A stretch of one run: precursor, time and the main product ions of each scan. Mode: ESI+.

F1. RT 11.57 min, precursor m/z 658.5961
309.2762 100
310.2791 21
311.2811 4
321.2343 3
339.2819 3
345.1995 3
375.2440 4

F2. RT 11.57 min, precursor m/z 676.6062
239.1480 2
255.2312 3
283.2601 100
284.2651 22
309.2764 3
327.2241 9
337.1039 41
338.1045 4
361.2304 2
365.1347 97
366.1364 15
609.4830 10
610.4816 3
611.4874 3
673.5105 4
674.5121 2
676.6010 4

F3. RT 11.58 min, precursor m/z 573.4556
135.1120 5
149.1256 5
177.1238 5
227.1980 100
228.2008 6
259.1280 17
261.1097 9
261.1431 59
262.1473 16
291.1893 38
292.1861 7
313.2720 14
319.2240 12
319.3643 5
320.2222 5
337.1012 14
365.1297 16
573.4509 34

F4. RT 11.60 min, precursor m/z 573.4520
95.0787 5
113.0911 5
121.0990 5
151.1134 6
227.1973 100
231.0961 5
261.1139 6
261.1424 31
262.1396 8
263.1454 8
277.1871 6
291.1933 21
292.1956 7
317.2313 5
337.1031 18
365.1314 11
571.4366 5
573.4536 20

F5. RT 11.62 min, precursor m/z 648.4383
117.0861 3
175.1289 3
233.1722 3
337.1018 100
338.1034 18
361.2365 2
389.2489 7
447.2899 4
467.3126 2
505.3323 4
583.4669 9
609.4800 4
610.4822 3
621.4132 5
622.4106 2
645.5056 8
646.5135 5
648.4346 14

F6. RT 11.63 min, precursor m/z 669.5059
123.1168 7
325.1931 12
327.2214 19
361.2293 8
383.2211 7
385.2348 100
386.2359 18
387.2498 22
388.2577 8
389.2445 7
525.8549 7
603.4939 12
610.4827 7
649.1044 7
667.1115 7
667.5067 22
667.5439 22
669.5051 88

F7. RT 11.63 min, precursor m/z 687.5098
124.0873 4
148.0471 4
283.2616 8
297.2742 5
307.2588 11
317.1708 5
319.2143 4
345.1963 4
373.2013 5
377.2243 4
401.2274 100
402.2315 20
403.2392 24
412.3714 4
683.5697 5
684.5746 5
685.5045 64
687.5135 38

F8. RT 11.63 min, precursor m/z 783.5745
111.1120 26
165.0881 39
173.1324 28
173.1497 45
255.2320 27
261.1311 27
283.2659 25
297.1692 22
325.2342 23
337.1087 49
415.3261 22
445.2300 38
461.2881 34
779.6381 35
780.4969 28
780.5543 38
780.6543 27
781.5979 100

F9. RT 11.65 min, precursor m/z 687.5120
106.0749 3
186.1223 3
217.1234 3
223.1291 3
309.2718 4
327.2531 4
345.2123 4
373.2397 4
401.2276 100
401.3071 6
402.2325 28
402.3943 3
403.2412 21
404.2446 5
553.4252 3
684.5419 4
685.4984 82
687.5087 36

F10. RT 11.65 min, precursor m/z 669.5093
303.2327 14
325.1909 15
361.2311 13
365.1335 14
383.2084 12
384.2209 15
385.2347 79
386.2382 31
388.2652 16
441.3175 22
609.4655 17
665.5550 12
666.5532 15
667.1107 17
667.4780 19
667.5550 41
667.7864 30
669.5141 100

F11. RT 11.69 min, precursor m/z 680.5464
141.0867 3
151.1081 2
255.2286 4
279.1577 4
283.2584 6
284.2680 7
327.2240 6
337.1029 42
338.1066 9
343.2319 3
361.2356 11
365.1356 100
366.1377 19
367.1354 2
379.2455 2
401.2303 4
609.4846 3
680.5426 4

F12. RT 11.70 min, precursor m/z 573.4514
121.0995 5
169.1151 6
217.1168 6
227.1970 100
233.1178 36
234.1236 6
261.1410 16
262.1461 8
263.1539 6
288.1988 6
291.1917 45
292.1967 12
319.1838 6
337.1039 15
365.1349 9
366.1316 7
571.4340 9
573.4478 36

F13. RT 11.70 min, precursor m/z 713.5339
124.0895 10
152.1055 10
189.1223 12
193.1149 10
203.1528 11
401.2424 18
403.2472 28
427.2508 13
429.2574 11
429.2906 11
432.2797 11
444.3613 10
455.3297 12
709.5801 17
710.5595 16
711.5084 54
711.5667 38
713.5318 100

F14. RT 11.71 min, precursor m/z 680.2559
133.0995 3
151.1083 3
261.1461 2
279.1577 5
283.2611 10
327.2244 5
337.1039 46
338.1064 10
343.2314 3
361.2389 5
365.1347 100
366.1389 18
367.1427 3
609.4789 5
610.4927 2
611.4918 4

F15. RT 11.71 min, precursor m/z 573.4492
55.9135 6
120.0853 8
124.0868 6
227.1970 91
233.1125 94
234.1166 32
238.0889 6
239.1894 9
261.1093 22
261.1452 34
263.2152 6
279.2298 6
283.2609 14
291.1904 100
292.2014 15
337.0970 7
365.1333 12
573.4485 67

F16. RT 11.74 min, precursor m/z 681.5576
327.2312 2
337.1012 43
338.1072 11
361.2352 3
365.1333 100
366.1359 17
367.1368 4
401.2331 8
611.4946 3
679.4802 2
679.5482 7
681.5603 25

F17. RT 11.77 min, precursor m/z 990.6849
115.0713 19
157.1174 36
175.1287 20
215.1456 24
233.1676 19
264.1793 18
282.1849 21
331.2220 31
447.2867 34
505.3546 18
911.6416 16
969.6671 16
986.7369 21
987.2036 44
987.7017 100
988.2065 61
988.6935 27
990.6910 89

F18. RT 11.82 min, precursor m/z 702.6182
168.1504 9
186.1412 9
217.1197 9
267.2251 9
273.1776 9
309.2744 100
310.2829 33
365.1319 79
375.2185 9
387.2531 13
447.3101 10
518.3969 9
586.4943 8
634.4935 9
637.4689 12
699.4896 14
699.5405 37
700.5439 17

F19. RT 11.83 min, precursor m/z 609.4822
121.0993 8
137.1257 6
139.1058 7
163.1413 8
263.2324 13
264.2318 11
265.1360 9
276.2761 8
279.1891 6
309.2805 8
326.2171 8
327.1880 7
327.2228 100
328.2263 11
329.2477 9
607.4760 12
607.5255 13
609.4868 31

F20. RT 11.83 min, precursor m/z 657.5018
153.1189 3
263.1303 3
291.2209 3
309.2754 100
310.2786 17
313.1964 4
321.2298 4
343.2146 3
345.2008 4
371.2516 10
372.2462 3
373.2419 3
375.2514 5
403.2421 3
448.2961 3
511.4138 3
655.5184 9
657.5070 22

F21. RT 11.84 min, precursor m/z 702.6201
97.0616 7
107.0799 13
146.8408 8
147.1105 11
255.1695 7
309.2775 100
310.2769 35
324.1956 8
353.2735 8
355.2593 7
365.1335 40
415.2704 7
637.4750 19
637.5422 7
699.5186 21
699.5530 26
700.5017 12
700.5709 12

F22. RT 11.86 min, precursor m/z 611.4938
93.0657 5
97.0962 5
145.0959 6
247.2391 14
267.1564 10
301.1737 16
309.2770 100
310.2851 11
327.2241 56
328.2252 14
329.2074 16
329.2374 7
330.2451 10
411.3629 8
577.4905 6
577.5246 10
609.4881 16
611.4919 27

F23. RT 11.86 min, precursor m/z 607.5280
107.0813 8
109.0976 7
122.1006 8
123.1066 11
136.1151 7
195.0978 7
205.2014 9
285.2484 13
311.2869 14
325.2075 100
326.2111 15
327.2275 49
328.2358 13
365.1473 7
403.2438 7
605.4490 25
605.4681 27
607.5254 10

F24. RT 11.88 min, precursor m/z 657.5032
115.0717 3
117.0845 5
175.1306 3
186.1193 3
309.2772 100
310.2824 12
339.2846 7
356.2881 3
371.2441 3
375.2385 3
447.2882 3
459.3627 4
603.5348 5
619.5354 3
621.4158 4
621.5460 3
655.5181 15
657.5024 17

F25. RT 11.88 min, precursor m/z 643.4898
121.0974 11
149.1298 15
249.1092 52
283.2629 16
317.1677 49
318.1689 11
327.2277 25
329.2399 14
329.3224 9
338.1140 10
345.2314 11
359.2176 22
361.2331 11
385.2330 13
397.3784 21
640.5474 11
641.5142 100
643.4855 32

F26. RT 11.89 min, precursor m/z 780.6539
97.1020 7
109.0995 7
121.0996 8
128.1458 7
177.0910 7
255.2296 100
256.2326 27
283.2607 26
297.2796 12
387.3035 12
445.2922 8
489.3485 7
641.5132 9
777.5727 8
777.6059 8
777.6523 7
778.5767 8
778.6672 9

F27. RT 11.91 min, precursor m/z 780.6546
89.0530 7
190.1290 8
191.1058 11
255.2289 100
256.2315 42
283.2590 28
297.2762 16
298.2997 7
361.1924 7
367.2043 11
387.3033 9
390.9873 7
431.0862 14
709.4680 8
777.5469 9
778.5947 9
778.6798 11
780.6482 21

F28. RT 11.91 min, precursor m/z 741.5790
133.0827 6
139.1100 6
191.0995 6
215.1376 8
256.2365 6
327.2286 10
401.2299 7
429.2766 7
457.2526 7
459.2818 6
605.4725 11
607.4703 7
609.4836 13
681.5480 6
738.6208 7
739.5515 19
739.6062 29
741.5768 100

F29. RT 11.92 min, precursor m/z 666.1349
117.0865 18
157.1185 8
175.1309 17
186.1223 10
215.1407 8
233.1728 13
291.2118 13
313.1980 9
380.2421 8
389.2506 16
438.7881 9
447.2908 24
505.3345 20
563.3759 20
621.4188 22
662.5419 12
663.5521 100
664.5556 54

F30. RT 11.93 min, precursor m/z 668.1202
117.0866 37
175.1277 48
186.1197 31
233.1712 73
244.1638 42
365.1368 34
380.2450 42
389.2513 70
409.2657 56
447.2903 87
467.3045 36
505.3346 46
525.3503 44
563.3765 39
621.4152 38
664.5546 100
665.5590 60
668.1224 72

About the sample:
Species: Homo sapiens
Mass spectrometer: maXis
Study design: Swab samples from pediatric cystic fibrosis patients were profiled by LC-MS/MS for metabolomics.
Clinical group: pediatric cystic fibrosis
Method: maXis LC-MS/MS
Project: Pediatric CF samples
